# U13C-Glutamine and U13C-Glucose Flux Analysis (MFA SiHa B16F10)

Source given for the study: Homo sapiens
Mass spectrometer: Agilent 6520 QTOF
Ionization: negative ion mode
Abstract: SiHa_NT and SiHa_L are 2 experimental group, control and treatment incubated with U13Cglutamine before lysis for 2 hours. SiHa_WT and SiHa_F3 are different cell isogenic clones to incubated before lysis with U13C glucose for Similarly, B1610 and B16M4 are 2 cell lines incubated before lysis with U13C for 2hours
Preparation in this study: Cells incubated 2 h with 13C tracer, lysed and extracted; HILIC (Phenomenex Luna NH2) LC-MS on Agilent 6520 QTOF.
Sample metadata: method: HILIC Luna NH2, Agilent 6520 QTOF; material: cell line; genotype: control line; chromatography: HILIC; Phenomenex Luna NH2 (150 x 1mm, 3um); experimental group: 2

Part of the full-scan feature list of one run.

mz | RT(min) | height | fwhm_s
321.080 | 10.18 | 9.6e3 | 18
319.130 | 10.18 | 8.0e3 | 11
452.176 | 10.18 | 6.6e3 | 8
316.120 | 10.18 | 5.9e3 | 13
226.088 | 10.18 | 5.6e3 | 16
199.072 | 10.18 | 4.3e3 | 9
190.051 | 10.20 | 1.0e5 | 11
193.061 | 10.20 | 6.7e4 | 12
187.041 | 10.20 | 3.5e4 | 11
189.050 | 10.20 | 3.3e4 | 13
192.063 | 10.20 | 2.4e4 | 12
186.045 | 10.20 | 8.0e3 | 12
254.079 | 10.28 | 2.6e4 | 21
146.081 | 10.28 | 1.8e4 | 22
438.165 | 10.30 | 9.2e3 | 22
445.198 | 10.30 | 5.3e3 | 14
218.103 | 10.32 | 4.1e5 | 22
276.061 | 10.32 | 4.5e3 | 15
980.017 | 10.35 | 3.3e5 | 4
119.036 | 10.35 | 5.4e4 | 4
805.985 | 10.35 | 3.8e4 | 4
1040.037 | 10.35 | 2.3e4 | 3
966.000 | 10.35 | 2.2e4 | 3
437.212 | 10.35 | 1.4e4 | 15
996.011 | 10.35 | 9.3e3 | 4
982.997 | 10.35 | 8.4e3 | 4
705.991 | 10.35 | 6.2e3 | 4
1001.919 | 10.35 | 4.0e3 | 4
999.921 | 10.35 | 3.9e3 | 4
88.041 | 10.37 | 5.1e3 | 23
212.020 | 10.40 | 4.9e3 | 29
154.062 | 10.42 | 8.9e4 | 37
152.995 | 10.50 | 5.9e3 | 16
128.035 | 10.52 | 3.3e4 | 16
214.048 | 10.52 | 1.7e4 | 31
130.042 | 10.53 | 4.8e3 | 18
176.044 | 10.75 | 1.0e4 | 28
146.045 | 10.77 | 6.3e3 | 24
188.939 | 10.78 | 4.3e3 | 20
154.946 | 10.80 | 7.0e3 | 41
232.924 | 10.90 | 3.6e3 | 25
198.966 | 10.95 | 3.7e3 | 32
273.127 | 11.08 | 1.4e4 | 20
405.157 | 11.22 | 9.6e3 | 82
465.175 | 11.22 | 4.8e3 | 79
271.098 | 11.28 | 6.8e3 | 79
285.100 | 11.32 | 6.3e3 | 76
193.055 | 11.38 | 6.6e3 | 65
207.069 | 11.40 | 1.5e4 | 66
362.974 | 11.40 | 4.8e3 | 109
135.030 | 11.40 | 4.6e3 | 32
175.043 | 11.42 | 4.1e4 | 66
216.099 | 11.43 | 1.2e4 | 28
696.986 | 11.43 | 6.3e3 | 72
298.102 | 11.45 | 5.1e3 | 24
774.962 | 11.50 | 3.9e3 | 64
257.047 | 11.52 | 4.4e3 | 51
634.034 | 11.53 | 4.2e3 | 49
444.978 | 11.53 | 4.0e3 | 77
59.015 | 11.55 | 7.4e4 | 104
586.996 | 11.55 | 3.9e3 | 65
141.017 | 11.57 | 3.9e5 | 97
305.023 | 11.57 | 7.9e4 | 71
820.996 | 11.57 | 5.4e3 | 60
387.026 | 11.58 | 8.7e4 | 64
469.029 | 11.58 | 5.1e4 | 59
551.031 | 11.58 | 3.3e4 | 56
574.992 | 11.58 | 2.3e4 | 79
633.033 | 11.58 | 2.0e4 | 50
680.956 | 11.58 | 6.0e3 | 80
127.001 | 11.58 | 4.7e3 | 80
797.018 | 11.58 | 3.7e3 | 32
792.906 | 11.58 | 3.7e3 | 67
492.990 | 11.60 | 2.5e4 | 93
427.018 | 11.60 | 2.2e4 | 89
509.021 | 11.60 | 1.4e4 | 79
591.017 | 11.60 | 4.7e3 | 71
738.996 | 11.62 | 1.0e4 | 64
504.995 | 11.62 | 6.0e3 | 75
422.993 | 11.62 | 5.2e3 | 86
656.995 | 11.63 | 1.6e4 | 71
223.020 | 11.65 | 3.8e4 | 78
306.026 | 11.65 | 7.5e3 | 72
715.033 | 11.68 | 1.1e4 | 49
143.021 | 11.68 | 4.5e3 | 81
411.990 | 11.68 | 4.4e3 | 98
263.012 | 11.70 | 1.1e4 | 122
142.020 | 11.72 | 1.9e4 | 96
614.984 | 11.72 | 9.7e3 | 84
345.015 | 11.77 | 3.4e4 | 103
575.995 | 11.77 | 4.2e3 | 75
762.958 | 11.78 | 4.5e3 | 75
340.990 | 11.80 | 5.6e3 | 100
192.070 | 11.80 | 4.2e3 | 62
493.993 | 11.83 | 3.8e3 | 88
532.982 | 11.93 | 1.2e4 | 104
391.287 | 11.93 | 5.2e3 | 74
225.098 | 11.95 | 4.7e3 | 20
245.044 | 12.03 | 3.8e3 | 20
410.987 | 12.07 | 3.3e4 | 112
715.023 | 12.10 | 4.7e3 | 14
358.944 | 12.10 | 3.6e3 | 138
598.953 | 12.25 | 5.8e3 | 106
151.026 | 12.40 | 8.6e3 | 25
980.016 | 12.45 | 1.9e5 | 5
328.984 | 12.45 | 2.9e4 | 132
805.985 | 12.45 | 1.9e4 | 5
1040.038 | 12.45 | 9.7e3 | 4
965.998 | 12.45 | 4.8e3 | 5
450.979 | 12.48 | 1.2e4 | 122
181.009 | 12.48 | 8.4e3 | 151
516.950 | 12.50 | 6.3e3 | 116
246.981 | 12.52 | 2.7e4 | 147
368.976 | 12.57 | 1.4e4 | 83
434.948 | 12.58 | 8.7e3 | 61
255.106 | 12.58 | 5.0e3 | 45
392.937 | 12.63 | 4.5e3 | 59
195.051 | 12.63 | 3.8e3 | 18
173.104 | 12.65 | 1.0e4 | 55
280.970 | 12.67 | 3.9e3 | 148
286.973 | 12.72 | 1.2e4 | 68
352.944 | 12.73 | 1.0e4 | 61
474.940 | 12.77 | 3.9e3 | 53
172.957 | 12.87 | 1.5e4 | 109
232.925 | 12.88 | 3.6e3 | 62
154.947 | 12.97 | 9.1e3 | 102
176.983 | 13.08 | 2.1e4 | 197
198.965 | 13.15 | 6.3e3 | 97
310.934 | 13.15 | 5.7e3 | 56
204.970 | 13.17 | 9.3e3 | 73
167.021 | 13.18 | 9.4e3 | 18
270.941 | 13.23 | 8.8e3 | 72
154.012 | 13.40 | 6.3e3 | 17
134.036 | 13.43 | 5.4e3 | 18
135.040 | 13.45 | 6.0e3 | 19
132.031 | 13.47 | 1.1e4 | 19
172.041 | 13.52 | 6.0e3 | 19
210.025 | 13.53 | 3.7e3 | 17
170.034 | 13.55 | 1.2e4 | 20
147.049 | 13.55 | 9.0e3 | 19
151.062 | 13.55 | 6.6e3 | 20
275.999 | 13.55 | 5.2e3 | 22
128.035 | 13.55 | 5.0e3 | 19
169.031 | 13.55 | 4.5e3 | 19
149.056 | 13.57 | 1.3e4 | 18
150.059 | 13.57 | 1.2e4 | 18
273.992 | 13.57 | 8.0e3 | 20
148.052 | 13.58 | 2.5e4 | 17
171.038 | 13.58 | 7.4e3 | 19
250.031 | 13.58 | 3.8e3 | 20
315.990 | 13.58 | 3.7e3 | 21
146.045 | 13.60 | 3.9e4 | 18
168.027 | 13.60 | 2.0e4 | 19
131.082 | 13.60 | 4.9e3 | 49
173.043 | 13.60 | 4.2e3 | 20
381.962 | 13.62 | 3.8e3 | 22
379.955 | 13.63 | 4.9e3 | 22
208.020 | 13.63 | 4.7e3 | 20
313.985 | 13.63 | 4.6e3 | 21
419.948 | 13.63 | 3.7e3 | 24
980.017 | 13.67 | 2.2e5 | 4
119.036 | 13.67 | 2.2e4 | 5
805.985 | 13.67 | 2.0e4 | 5
1040.039 | 13.67 | 1.1e4 | 4
966.001 | 13.67 | 5.8e3 | 4
506.832 | 13.85 | 4.0e3 | 45
294.903 | 13.87 | 2.1e4 | 32
334.896 | 13.87 | 1.3e4 | 29
440.861 | 13.88 | 4.5e3 | 33
164.966 | 13.88 | 3.8e3 | 13
145.098 | 13.90 | 2.9e4 | 26
228.931 | 13.90 | 1.5e4 | 54
400.867 | 13.95 | 1.3e4 | 30
167.080 | 13.95 | 4.1e3 | 24
116.963 | 13.97 | 8.8e3 | 58
185.090 | 13.97 | 4.8e3 | 19
545.071 | 13.97 | 4.3e3 | 21
230.928 | 13.98 | 4.1e3 | 33
397.020 | 13.98 | 3.7e3 | 24
164.972 | 14.03 | 3.9e3 | 93
294.908 | 14.07 | 1.9e4 | 5
198.970 | 14.10 | 4.4e3 | 6
270.943 | 14.10 | 4.4e3 | 11
167.086 | 14.10 | 4.2e3 | 11
172.962 | 14.12 | 1.5e4 | 5
228.936 | 14.12 | 1.4e4 | 5
357.034 | 14.12 | 3.7e3 | 11
400.875 | 14.13 | 1.1e4 | 8
230.936 | 14.15 | 4.2e3 | 8
207.076 | 14.17 | 7.3e3 | 11
204.976 | 14.17 | 4.3e3 | 7
188.948 | 14.18 | 3.9e4 | 4
175.052 | 14.18 | 1.9e4 | 5
228.941 | 14.18 | 1.5e4 | 5
440.868 | 14.18 | 4.1e3 | 4
185.098 | 14.18 | 3.9e3 | 8
145.107 | 14.20 | 2.4e4 | 4
122.976 | 14.20 | 1.4e4 | 4
164.975 | 14.20 | 3.9e3 | 5
230.927 | 14.27 | 4.1e3 | 21
294.903 | 14.28 | 1.7e4 | 20
59.015 | 14.28 | 7.2e3 | 41
119.036 | 14.30 | 2.9e4 | 4
1040.038 | 14.30 | 8.8e3 | 4
965.997 | 14.30 | 4.4e3 | 4
440.859 | 14.30 | 3.6e3 | 16
244.049 | 14.72 | 8.6e3 | 11
275.121 | 14.72 | 4.1e3 | 20
168.043 | 14.75 | 3.0e4 | 24
182.059 | 14.75 | 1.4e4 | 24
78.960 | 14.75 | 7.3e3 | 24
242.080 | 14.77 | 2.9e4 | 22
244.052 | 14.78 | 1.0e4 | 15
96.970 | 14.80 | 1.1e4 | 23
122.971 | 14.83 | 1.1e4 | 91
278.046 | 14.83 | 7.6e3 | 22
375.031 | 15.25 | 1.2e4 | 21
353.049 | 15.27 | 1.4e5 | 21
309.086 | 15.33 | 1.4e4 | 19
311.092 | 15.33 | 6.6e3 | 28
310.089 | 15.35 | 1.1e4 | 23
330.066 | 15.35 | 6.8e3 | 27
331.070 | 15.35 | 4.4e3 | 16
306.076 | 15.37 | 4.4e4 | 24
308.083 | 15.37 | 2.6e4 | 19
328.058 | 15.38 | 1.3e4 | 23
350.041 | 15.40 | 4.6e3 | 22
248.973 | 15.45 | 7.1e3 | 220
980.019 | 15.48 | 3.0e5 | 4
119.036 | 15.48 | 4.8e4 | 4
805.986 | 15.48 | 3.6e4 | 4
1040.041 | 15.48 | 1.9e4 | 3
966.002 | 15.48 | 7.7e3 | 4
705.992 | 15.48 | 5.7e3 | 4
983.002 | 15.48 | 4.1e3 | 5
199.969 | 15.50 | 3.9e3 | 16
295.042 | 15.52 | 7.3e3 | 18
526.165 | 15.55 | 2.3e4 | 21
119.036 | 15.60 | 3.5e4 | 5
805.984 | 15.60 | 2.9e4 | 5
1040.038 | 15.60 | 1.4e4 | 3
966.000 | 15.60 | 6.1e3 | 4
373.083 | 15.67 | 1.7e4 | 19
329.095 | 15.67 | 5.8e3 | 15
351.086 | 15.70 | 4.9e3 | 18
307.112 | 15.72 | 1.3e5 | 18
229.134 | 15.72 | 2.4e4 | 16
333.090 | 15.72 | 9.6e3 | 20
328.113 | 15.72 | 5.9e3 | 16
273.124 | 15.73 | 3.9e3 | 15
289.101 | 15.75 | 5.1e4 | 18
355.072 | 15.75 | 1.7e4 | 18
291.100 | 15.80 | 3.9e3 | 19
130.052 | 15.92 | 4.0e3 | 16
174.041 | 15.93 | 2.3e4 | 17
176.047 | 15.93 | 1.9e4 | 15
178.054 | 15.93 | 7.3e3 | 16
163.052 | 15.93 | 5.0e3 | 14
179.057 | 15.93 | 5.0e3 | 19
177.050 | 15.95 | 1.1e4 | 17
161.046 | 15.95 | 8.7e3 | 16
210.029 | 15.97 | 4.5e3 | 17
232.011 | 16.00 | 5.4e3 | 18
117.019 | 16.07 | 1.2e4 | 19
118.016 | 16.10 | 3.9e3 | 23
135.021 | 16.12 | 1.1e4 | 23
137.027 | 16.12 | 5.7e3 | 27
133.015 | 16.13 | 2.8e4 | 22
136.025 | 16.13 | 1.5e4 | 21
634.075 | 16.15 | 3.6e3 | 19
115.004 | 16.17 | 6.2e3 | 24
134.018 | 16.17 | 5.9e3 | 21
606.073 | 16.18 | 1.0e4 | 24
612.093 | 16.18 | 9.2e3 | 25
633.072 | 16.18 | 4.2e3 | 19
613.098 | 16.20 | 7.2e3 | 23
619.117 | 16.20 | 6.2e3 | 24
611.090 | 16.22 | 1.1e4 | 24
614.099 | 16.22 | 6.5e3 | 25
617.110 | 16.22 | 6.0e3 | 25
628.056 | 16.22 | 4.1e3 | 21
1040.037 | 16.23 | 7.2e3 | 5
571.067 | 16.25 | 1.0e4 | 22
194.939 | 16.25 | 4.9e3 | 83
579.094 | 16.27 | 5.0e3 | 21
576.084 | 16.28 | 1.5e4 | 22
449.067 | 16.28 | 4.3e3 | 19
176.981 | 16.28 | 4.2e3 | 215
598.065 | 16.30 | 5.2e3 | 19
593.049 | 16.30 | 3.6e3 | 18
578.090 | 16.32 | 8.7e3 | 22
447.062 | 16.33 | 6.0e3 | 18
430.094 | 16.33 | 4.0e3 | 16
425.080 | 16.35 | 2.1e4 | 19
427.086 | 16.35 | 1.3e4 | 21
428.089 | 16.35 | 7.8e3 | 20
430.096 | 16.35 | 4.1e3 | 17
575.081 | 16.35 | 3.8e3 | 23
308.083 | 16.37 | 4.1e3 | 22
429.091 | 16.38 | 6.2e3 | 19
255.113 | 16.38 | 4.9e3 | 7
216.981 | 16.40 | 1.6e4 | 13
333.091 | 16.40 | 4.4e3 | 8
236.911 | 16.48 | 4.5e3 | 26
252.914 | 16.50 | 2.6e4 | 11
118.942 | 16.50 | 2.0e4 | 22
174.940 | 16.50 | 1.2e4 | 9
216.911 | 16.52 | 9.5e3 | 16
274.894 | 16.52 | 6.5e3 | 25
330.887 | 16.52 | 4.7e3 | 11
260.875 | 16.53 | 5.2e3 | 17
334.863 | 16.53 | 5.0e3 | 21
96.962 | 16.53 | 4.9e3 | 14
134.916 | 16.55 | 3.8e3 | 22
265.148 | 16.57 | 4.5e3 | 61
288.949 | 16.58 | 7.0e3 | 11
265.042 | 16.60 | 5.9e3 | 20
336.889 | 16.60 | 4.2e3 | 23
263.006 | 16.62 | 4.4e3 | 24
194.906 | 16.65 | 7.4e3 | 11
286.911 | 16.67 | 3.7e3 | 8
292.893 | 16.70 | 5.1e3 | 64
194.934 | 16.73 | 5.7e3 | 9
165.019 | 16.75 | 3.7e3 | 17
188.939 | 16.82 | 5.3e3 | 35
156.950 | 16.82 | 4.0e3 | 37
614.153 | 16.98 | 5.1e3 | 23
138.941 | 16.98 | 4.7e3 | 55
611.144 | 17.00 | 5.5e3 | 22
615.155 | 17.02 | 6.0e3 | 22
1040.040 | 17.03 | 7.7e3 | 4
613.150 | 17.03 | 7.2e3 | 21
616.160 | 17.08 | 4.3e3 | 24
256.895 | 17.18 | 4.0e3 | 25
234.914 | 17.23 | 5.5e3 | 22
214.936 | 17.23 | 3.7e3 | 21
174.948 | 17.25 | 1.9e4 | 25
544.189 | 17.27 | 7.8e3 | 11
457.157 | 17.28 | 1.3e4 | 12
216.927 | 17.32 | 4.2e3 | 19
195.906 | 17.47 | 2.8e4 | 29
273.882 | 17.47 | 1.1e4 | 31
176.896 | 17.48 | 2.6e4 | 30
350.859 | 17.48 | 8.2e3 | 37
177.896 | 17.48 | 4.5e3 | 29
194.906 | 17.50 | 1.7e5 | 29
134.895 | 17.50 | 4.7e3 | 19
272.883 | 17.52 | 4.7e4 | 33
116.929 | 17.52 | 4.6e4 | 24
274.883 | 17.52 | 7.2e3 | 33
117.929 | 17.52 | 5.8e3 | 21
196.906 | 17.53 | 1.5e4 | 29
192.910 | 17.53 | 1.1e4 | 37
159.892 | 17.53 | 4.8e3 | 28
310.991 | 17.55 | 5.2e3 | 26
270.886 | 17.57 | 4.1e3 | 20
114.927 | 17.63 | 4.3e3 | 227
980.016 | 17.81 | 2.3e5 | 4
119.036 | 17.81 | 2.9e4 | 4
805.984 | 17.81 | 2.7e4 | 4
1040.037 | 17.81 | 1.6e4 | 4
966.001 | 17.81 | 6.0e3 | 4
983.001 | 17.81 | 3.7e3 | 4
204.913 | 17.88 | 4.8e3 | 155
685.201 | 17.90 | 4.4e3 | 22
138.940 | 17.95 | 4.9e3 | 191
196.036 | 18.18 | 1.0e4 | 19
191.019 | 18.20 | 3.6e4 | 19
193.026 | 18.21 | 2.4e4 | 19
195.033 | 18.21 | 1.3e4 | 21
194.030 | 18.23 | 1.4e4 | 20
270.882 | 18.35 | 3.9e3 | 38
980.019 | 18.43 | 3.5e5 | 4
119.035 | 18.43 | 4.6e4 | 4
805.986 | 18.43 | 3.7e4 | 4
1040.040 | 18.43 | 1.9e4 | 4
955.972 | 18.43 | 1.0e4 | 22
966.001 | 18.43 | 8.0e3 | 4
705.991 | 18.43 | 5.4e3 | 4
996.011 | 18.43 | 5.4e3 | 5
983.002 | 18.43 | 5.1e3 | 4
880.022 | 18.43 | 3.7e3 | 4
1040.039 | 18.51 | 9.7e3 | 4
966.000 | 18.51 | 5.1e3 | 4
176.896 | 18.68 | 5.0e3 | 121
440.132 | 18.76 | 1.8e4 | 21
426.021 | 19.08 | 5.8e3 | 20
431.038 | 19.10 | 4.6e3 | 22
1040.038 | 19.15 | 7.4e3 | 8
320.062 | 19.45 | 1.9e4 | 20
302.051 | 19.46 | 1.1e4 | 21
342.044 | 19.50 | 5.2e3 | 20
358.018 | 19.53 | 4.6e3 | 22
210.915 | 19.61 | 7.7e3 | 355
132.936 | 19.66 | 6.4e3 | 288
233.922 | 20.05 | 4.5e3 | 10
270.882 | 20.18 | 5.7e3 | 139
489.985 | 20.38 | 4.0e3 | 25
482.961 | 20.45 | 4.7e3 | 22
487.978 | 20.46 | 7.2e3 | 23
